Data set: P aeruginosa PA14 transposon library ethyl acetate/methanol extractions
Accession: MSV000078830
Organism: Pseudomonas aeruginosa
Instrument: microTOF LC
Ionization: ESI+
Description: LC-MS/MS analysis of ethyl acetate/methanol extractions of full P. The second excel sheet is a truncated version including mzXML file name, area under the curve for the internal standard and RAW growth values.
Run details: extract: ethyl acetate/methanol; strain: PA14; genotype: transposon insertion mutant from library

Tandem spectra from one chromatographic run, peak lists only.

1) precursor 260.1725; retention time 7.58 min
++++ above 50% of base peak | 260.1689
+++ 15-50% | 159.0672,175.0651
++ 4-15% | 146.0654,147.0712,162.0573,172.0791,173.0851,185.0862,214.1245

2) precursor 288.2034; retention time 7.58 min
++++ above 50% of base peak | 288.2009
+++ 15-50% | 159.0721,175.0669,186.0619,286.1866
++ 4-15% | 146.0646,147.0743,172.0784,187.0534,198.0958

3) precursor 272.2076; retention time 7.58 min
++++ above 50% of base peak | 272.2040
+++ 15-50% | 159.0723,172.0794,184.0790,270.1904
++ 4-15% | 103.8965,147.0718,160.0708,174.0845,185.0880

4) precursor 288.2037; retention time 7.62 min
++++ above 50% of base peak | 286.1863
+++ 15-50% | 147.0698,159.0698,160.0741,172.0830,175.0620,186.0552,187.0612,188.0746,200.0746

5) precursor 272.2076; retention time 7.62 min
++++ above 50% of base peak | 272.2054
+++ 15-50% | 159.0663,172.0786,184.0782,185.0780,270.1883
++ 4-15% | 160.0811,186.0901,188.0728,236.1423

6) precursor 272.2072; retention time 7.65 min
++++ above 50% of base peak | 159.0691,184.0777,270.1859
+++ 15-50% | 168.0867,172.0739,176.0745,185.0853
++ 4-15% | 158.0612,186.0818,244.2224

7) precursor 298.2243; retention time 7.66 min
++++ above 50% of base peak | 159.0723
+++ 15-50% | 90.9729,160.0743,172.0818,175.0693,184.0808,188.0721,221.9419,287.1745,296.2176

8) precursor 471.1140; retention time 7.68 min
++++ above 50% of base peak | 172.1162
+++ 15-50% | 116.0533,132.8449,469.3917
++ 4-15% | 117.0624,157.1405,189.0081,318.0131,334.1040,468.4114

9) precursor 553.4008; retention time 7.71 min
++++ above 50% of base peak | 313.1823
++ 4-15% | 263.2043,270.1902,286.1806,311.2850,312.1665,314.1883,550.6259,551.3436,551.6215

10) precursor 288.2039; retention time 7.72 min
++++ above 50% of base peak | 286.1827
+++ 15-50% | 146.0521,159.0688,175.0614,186.0559,187.0621,188.0732
++ 4-15% | 176.0712,184.0788,198.0920

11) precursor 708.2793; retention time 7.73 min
++++ above 50% of base peak | 667.2333
+++ 15-50% | 668.2381,669.2313
++ 4-15% | 299.0263,333.0580,383.0857,651.2041,653.1978,670.2349,685.2458

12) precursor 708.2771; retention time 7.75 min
++++ above 50% of base peak | 667.2383
+++ 15-50% | 651.2043,668.2364,669.2288
++ 4-15% | 315.0554,333.0605,383.0826,415.1048,652.2049,670.2304

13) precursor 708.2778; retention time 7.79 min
++++ above 50% of base peak | 667.2427
+++ 15-50% | 651.2083,668.2490,669.2428,670.2360
++ 4-15% | 299.0377,383.0883,417.1073,461.0757,671.2144

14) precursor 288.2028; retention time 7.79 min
++++ above 50% of base peak | 286.1852,288.2033
+++ 15-50% | 159.0688,175.0674,186.0581,188.0725
++ 4-15% | 162.0566,176.0706,185.0783,200.0788

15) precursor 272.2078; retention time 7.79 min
++++ above 50% of base peak | 270.1902,272.2050
+++ 15-50% | 159.0701,160.0783,172.0783,184.0772,185.0896
++ 4-15% | 146.0537,173.0835,179.0574

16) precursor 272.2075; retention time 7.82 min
++++ above 50% of base peak | 159.0729,270.1910,272.2062
+++ 15-50% | 172.0778,184.0778,186.0969
++ 4-15% | 105.0373,168.0764,173.0856,185.0794

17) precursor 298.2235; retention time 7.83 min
++++ above 50% of base peak | 298.2225
+++ 15-50% | 159.0696,172.0813
++ 4-15% | 90.9739,160.1078,173.0821,175.0627,186.0925,198.0870,201.0995

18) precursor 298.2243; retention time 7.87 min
++++ above 50% of base peak | 298.2229
+++ 15-50% | 159.0750,172.0760
++ 4-15% | 165.1045,173.0910,199.1431,214.1265,266.1555,290.7650,296.2035

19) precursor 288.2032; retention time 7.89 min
++++ above 50% of base peak | 288.1995
+++ 15-50% | 159.0668,175.0656,186.0593,286.1843
++ 4-15% | 162.0540,173.0851,176.0673,187.0621,188.0745

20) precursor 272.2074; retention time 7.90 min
++++ above 50% of base peak | 159.0700,270.1848
+++ 15-50% | 172.0777,184.0779,185.0833,188.0716
++ 4-15% | 94.0695,160.0741,186.0923,198.0992

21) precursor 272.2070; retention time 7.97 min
++++ above 50% of base peak | 159.0686,184.0777,270.1846
+++ 15-50% | 172.0773,187.0930
++ 4-15% | 175.0682,183.0691,185.0801,186.0884,270.3161

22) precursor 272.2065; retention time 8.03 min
++++ above 50% of base peak | 272.2030
+++ 15-50% | 159.0712,160.0753,172.0791,173.0855,184.0793,270.1879
++ 4-15% | 163.8607,198.0941,214.1214

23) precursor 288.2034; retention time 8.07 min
++++ above 50% of base peak | 286.1838,288.2001
+++ 15-50% | 162.0625,175.0674,186.0624
++ 4-15% | 146.0650,159.0683,160.0854,172.0807,188.0759

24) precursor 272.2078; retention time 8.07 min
++++ above 50% of base peak | 270.1877,272.2045
+++ 15-50% | 159.0686,184.0792
++ 4-15% | 168.0873,172.0810,173.0773,175.0706,185.0836,198.0909

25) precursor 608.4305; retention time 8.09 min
++++ above 50% of base peak | 608.4221
+ below 4% | 90.9732,102.1302,255.2580,260.1760,392.4147,560.8416,565.2736,605.4373,606.4019

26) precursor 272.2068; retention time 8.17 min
++++ above 50% of base peak | 272.2057
+++ 15-50% | 159.0685,172.0840,184.0777,185.0841,270.1886
++ 4-15% | 130.0692,145.0618,160.0687,168.0824

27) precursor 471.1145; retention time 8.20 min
++++ above 50% of base peak | 172.1188
+++ 15-50% | 116.0564,173.1233,284.0308,286.0353,469.3814
++ 4-15% | 208.0830,244.1743,287.1818,321.2187

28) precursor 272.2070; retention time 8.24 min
++++ above 50% of base peak | 172.0797,270.1856,272.2035
+++ 15-50% | 159.0734,173.0832,184.0811,185.0864
++ 4-15% | 147.0719,158.0620,186.0835

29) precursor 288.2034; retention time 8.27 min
++++ above 50% of base peak | 175.0648,186.0587,286.1830
+++ 15-50% | 146.0622,147.0769,159.0691,172.0775,188.0760,189.0791,198.0956

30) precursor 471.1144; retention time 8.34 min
++++ above 50% of base peak | 172.1140
+++ 15-50% | 116.0556
++ 4-15% | 117.0552,128.1478,184.1403,286.0447,288.0269,311.3067,438.2800,471.1153

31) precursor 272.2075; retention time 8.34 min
++++ above 50% of base peak | 172.0760,184.0770,185.0885,270.1868
+++ 15-50% | 159.0715,173.0751,198.0846,199.1034,269.2798
++ 4-15% | 131.0797

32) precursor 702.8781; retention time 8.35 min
++++ above 50% of base peak | 226.9511
+++ 15-50% | 90.9724
++ 4-15% | 158.9636,286.1846,298.9142,362.9312,408.6897,426.3119,517.4614,527.4129

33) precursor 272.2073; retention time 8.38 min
++++ above 50% of base peak | 159.0699,172.0763,270.1888
+++ 15-50% | 173.0777,184.0838,185.0812
++ 4-15% | 160.0765,168.0750,175.0598,186.0883

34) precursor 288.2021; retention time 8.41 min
++++ above 50% of base peak | 159.0657,286.1821
+++ 15-50% | 146.0676,158.0527,172.0772,174.0525,175.0660,184.0802,187.0587,188.0729

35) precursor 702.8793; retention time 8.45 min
++++ above 50% of base peak | 226.9536
+++ 15-50% | 362.9281
++ 4-15% | 90.9772,158.9644,294.9349,430.9130
+ below 4% | 227.9554

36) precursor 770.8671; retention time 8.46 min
++++ above 50% of base peak | 226.9517
+++ 15-50% | 362.9244
++ 4-15% | 90.9789,158.9604,227.9517,287.1815,294.9464,363.9360,430.9142,579.5616

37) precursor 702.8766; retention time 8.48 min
++++ above 50% of base peak | 226.9537
+++ 15-50% | 158.9640
++ 4-15% | 90.9766,294.9467,296.0030,362.9353,430.9132
+ below 4% | 432.9217,658.3936

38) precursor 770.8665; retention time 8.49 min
++++ above 50% of base peak | 226.9532
+++ 15-50% | 90.9792,158.9688,362.9299,430.9011
++ 4-15% | 227.9464,242.9196,294.9396,364.9295,566.8832

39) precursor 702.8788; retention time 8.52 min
++++ above 50% of base peak | 226.9545
+++ 15-50% | 158.9665,362.9265
++ 4-15% | 276.9409,294.9337,295.9376,430.9138,498.9288,563.4930,570.7886
